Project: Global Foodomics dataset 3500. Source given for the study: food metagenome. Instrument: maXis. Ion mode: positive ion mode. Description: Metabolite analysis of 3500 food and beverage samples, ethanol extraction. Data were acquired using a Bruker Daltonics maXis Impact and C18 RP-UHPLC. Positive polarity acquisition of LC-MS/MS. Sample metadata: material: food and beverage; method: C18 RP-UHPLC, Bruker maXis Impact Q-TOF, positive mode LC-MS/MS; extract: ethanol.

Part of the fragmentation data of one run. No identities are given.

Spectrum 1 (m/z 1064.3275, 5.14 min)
      mass          I
   120.084          4
   147.079          4
   173.132         11
   201.127          8
   244.133         24
   245.133          5
   296.166          4
   302.177          6
   341.189        100
   342.190         18
   343.193          4
   395.235          6
   397.250          3
   488.258          6
   526.279          4

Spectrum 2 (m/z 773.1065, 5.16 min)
      mass          I
   120.083         21
   150.063         32
   183.117         16
   199.111         34
   200.143        100
   217.137         19
   227.107         57
   228.138         26
   245.133         22
   249.131         19
   326.174         22
   342.189         41
   455.271         43
   475.234         32
   583.331         71
   584.335         29
   620.349         20
   638.358         32

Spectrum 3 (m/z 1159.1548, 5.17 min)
      mass          I
   227.106         38
   249.131         10
   326.176         34
   341.190         15
   342.185         15
   455.272         17
   475.230        100
   476.231         23
   583.331         45
   584.334         16
   603.291         11
   638.361         15
   865.493         12
   933.557         10
  1032.624         20
  1033.631         10
  1057.555         66
  1058.562         30

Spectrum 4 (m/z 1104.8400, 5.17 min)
      mass          I
   120.085          8
   244.131         23
   245.127          7
   251.143         10
   263.144          7
   281.152          7
   296.197          6
   299.163         11
   309.151          6
   341.187        100
   342.191         21
   360.198         19
   395.233          6
   395.269          6
   410.202          6
   475.231         10
   526.277          8
   583.336          9

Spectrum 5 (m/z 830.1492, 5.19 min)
      mass          I
    70.068         36
    86.099         51
   136.079         64
   169.136         53
   197.131         48
   231.174        100
   297.127         40
   299.145         45
   317.156         41
   327.139         70
   345.150         51
   410.216         80
   440.227         95
   441.229         38
   441.311         37
   458.235         54
   523.299         59
   553.308         74

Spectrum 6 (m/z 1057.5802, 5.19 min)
      mass          I
   227.106         70
   245.119         30
   296.201         26
   308.202         23
   326.177         47
   340.167         25
   341.187         21
   342.187         26
   408.219         24
   409.252         20
   453.254         20
   455.272         38
   475.231        100
   476.232         24
   583.333         97
   584.337         35
   638.360         49
  1032.625         23

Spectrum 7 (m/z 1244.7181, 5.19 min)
      mass          I
   327.138         59
   345.150         25
   410.216         61
   440.226        100
   441.316         76
   458.233         29
   476.244         25
   523.299         56
   535.297         24
   553.311         89
   554.313         30
   716.378         38
   973.481         56
   974.482         36
  1151.710         51
  1152.715         33
  1217.705         29
  1244.717         33

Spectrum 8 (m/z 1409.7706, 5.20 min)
      mass          I
   227.106         31
   245.117         24
   326.177         26
   342.188         11
   455.272         16
   475.230        100
   476.233         26
   583.332         74
   584.334         27
   603.291         11
   638.360         17
   827.443         21
   933.555          9
  1032.626         24
  1033.626         16
  1057.555         46
  1058.558         29
  1059.558         11

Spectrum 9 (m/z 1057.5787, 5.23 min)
      mass          I
   227.107         38
   245.117         67
   296.199         31
   326.177         43
   340.168         29
   341.185         23
   342.186         31
   395.269         20
   408.218         21
   453.253         24
   455.272         32
   475.230         76
   476.233         22
   583.332        100
   584.334         47
   638.360         44
   639.367         23
  1032.625         22

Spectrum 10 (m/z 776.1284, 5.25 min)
      mass          I
    86.099         24
   120.083         23
   136.077         19
   169.136         15
   183.151         13
   191.120         41
   197.132         13
   211.148         13
   219.116         87
   231.174         56
   258.113         12
   292.132         20
   332.202        100
   333.204         24
   421.178         14
   445.287         39
   608.352         16
   711.403         13

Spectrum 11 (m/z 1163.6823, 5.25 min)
      mass          I
   191.120         13
   219.115         39
   332.201        100
   333.204         16
   360.197         48
   361.199         12
   421.177         14
   441.312         31
   445.285         51
   446.290         15
   608.352         28
   609.354         12
   736.411         20
   865.456         48
   866.457         23
  1151.708         23
  1152.713         16
  1163.688         71

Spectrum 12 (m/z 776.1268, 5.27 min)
      mass          I
    86.099         33
   120.083         27
   136.078         19
   169.136         15
   183.151         15
   191.120         42
   211.147         14
   219.116         96
   220.119         12
   231.173         36
   258.112         16
   292.134         21
   332.201        100
   333.202         20
   421.175         11
   445.289         31
   608.348         10
   711.398         13

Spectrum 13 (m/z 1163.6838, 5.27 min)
      mass          I
   191.120         13
   219.115         51
   263.144         18
   332.201        100
   333.206         24
   360.196         95
   361.198         18
   441.313         37
   445.286         61
   580.361         13
   608.352         25
   609.355         14
   736.410         16
   865.452         43
   866.460         27
  1151.704         26
  1152.701         16
  1163.685         60

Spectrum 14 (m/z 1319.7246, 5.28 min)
      mass          I
   245.116        100
   246.119         14
   340.167         10
   342.185         10
   355.167          7
   373.175          8
   453.251         10
   455.269         14
   472.294          6
   583.331         62
   584.335         21
   609.344          7
   638.357         18
   827.437         65
   828.442         25
   864.464          7
  1032.619         24
  1033.621         11

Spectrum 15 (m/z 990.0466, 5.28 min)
      mass          I
   226.121          8
   245.116        100
   246.119         12
   299.137          7
   337.229          8
   340.166         15
   342.185         12
   365.220          9
   408.214         10
   453.252         11
   455.270         13
   537.313          7
   583.330         38
   584.335         14
   609.342          8
   638.357         13
   827.441         25
   828.442         12

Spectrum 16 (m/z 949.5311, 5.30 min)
      mass          I
   173.131          7
   201.127         13
   245.116        100
   246.119         15
   296.200          7
   300.195         24
   340.165         17
   342.184         12
   453.250         12
   455.271         15
   463.261          8
   472.297          8
   583.330         36
   584.331         14
   638.356         13
   827.438         24
   828.439         11
   933.550          8

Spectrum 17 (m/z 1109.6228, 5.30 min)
      mass          I
   263.141         20
   296.201          4
   300.195          7
   340.167         10
   341.185          4
   360.196        100
   361.199         23
   365.227          4
   395.272          4
   453.250          5
   463.261          4
   638.358          9
   639.361          4
   933.544          5
   934.550          3
   968.538          5
  1032.622         12
  1033.624          9

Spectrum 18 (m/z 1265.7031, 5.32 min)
      mass          I
   245.116        100
   246.117         12
   296.201          6
   300.195         11
   340.166         12
   342.185         12
   373.176          7
   453.249          6
   455.269         13
   472.297          7
   583.330         52
   584.332         17
   638.354         17
   707.384          7
   827.435         39
   828.441         20
  1032.619         17
  1033.620          9

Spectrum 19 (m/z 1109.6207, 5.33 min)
      mass          I
   201.123          6
   263.140         26
   296.200          7
   300.194         11
   340.167         10
   341.183          9
   360.195        100
   361.197         20
   395.264          7
   453.246          8
   459.264          6
   638.360         10
   707.385          5
   933.548         12
   934.546          5
  1032.615         15
  1033.621          7
  1071.586          7

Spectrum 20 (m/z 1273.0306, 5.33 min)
      mass          I
   201.124         10
   245.116        100
   300.194         17
   340.164         13
   342.186          9
   355.165          8
   455.270          9
   583.330         35
   584.333         10
   638.359         11
   707.384         10
   827.436         26
   828.441         10
   941.019         12
   941.514          9
   968.030          8
  1032.608         10
  1033.618          7

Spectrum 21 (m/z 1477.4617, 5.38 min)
      mass          I
   326.173         44
   453.251         29
   455.267         30
   583.328        100
   584.332         40
   613.304         30
   638.355         59
   639.360         24
   718.346         62
   719.352         33
   851.426         24
   933.546         27
  1032.616         54
  1033.620         38
  1195.623         22
  1300.668         82
  1301.675         54
  1302.674         34

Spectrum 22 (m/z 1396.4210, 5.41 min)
      mass          I
   227.103         21
   326.175         26
   340.163         13
   342.183         11
   453.250         10
   455.270         13
   475.225        100
   476.227         22
   583.328         61
   584.331         20
   603.286         12
   638.353         22
   908.492         10
  1032.616         35
  1033.620         17
  1057.546         52
  1058.547         29
  1059.550         12

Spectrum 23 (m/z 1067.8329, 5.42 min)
      mass          I
   201.124         44
   226.119         37
   227.105         38
   296.198         33
   300.193        100
   326.173         47
   340.163         77
   453.247         56
   463.259         31
   583.328         71
   584.331         38
   638.355         50
   707.377         33
   933.544         39
   968.025         34
   968.530         42
  1032.614        100
  1033.625         48

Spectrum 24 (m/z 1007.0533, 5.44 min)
      mass          I
   199.109         20
   201.125         33
   227.105         61
   249.127         20
   300.194         50
   326.174         43
   340.163         48
   342.182         25
   453.248         35
   455.267         32
   475.225         91
   476.229         21
   583.326        100
   584.329         31
   638.354         35
   908.490         21
   933.544         22
   968.527         23

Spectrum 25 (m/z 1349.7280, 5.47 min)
      mass          I
   201.125         14
   227.106         33
   300.191         33
   326.174         36
   340.163         18
   463.259         16
   475.225        100
   476.228         27
   583.327         51
   584.324         17
   603.282         13
   638.354         19
   707.379         14
  1032.621         18
  1056.060         15
  1056.571         19
  1057.544         39
  1058.548         22

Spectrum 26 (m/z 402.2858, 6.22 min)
      mass          I
   172.136          9
   174.075          5
   230.139         23
   231.143          3
   286.201        100
   287.204         16
   402.285          9

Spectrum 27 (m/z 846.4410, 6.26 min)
      mass          I
   119.086         41
   120.088          4
   135.081         17
   147.066          4
   281.138         13
   415.211         41
   416.214         12
   437.194        100
   438.196         11

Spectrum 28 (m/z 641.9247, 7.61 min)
      mass          I
   133.089         38
   144.077         14
   210.114         11
   639.407        100
   640.422         20

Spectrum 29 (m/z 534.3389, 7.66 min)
      mass          I
    89.062          9
   133.085          6
   144.079          6
   365.108          5
   534.338        100

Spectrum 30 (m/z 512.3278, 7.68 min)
      mass          I
   177.110          6
   512.325        100
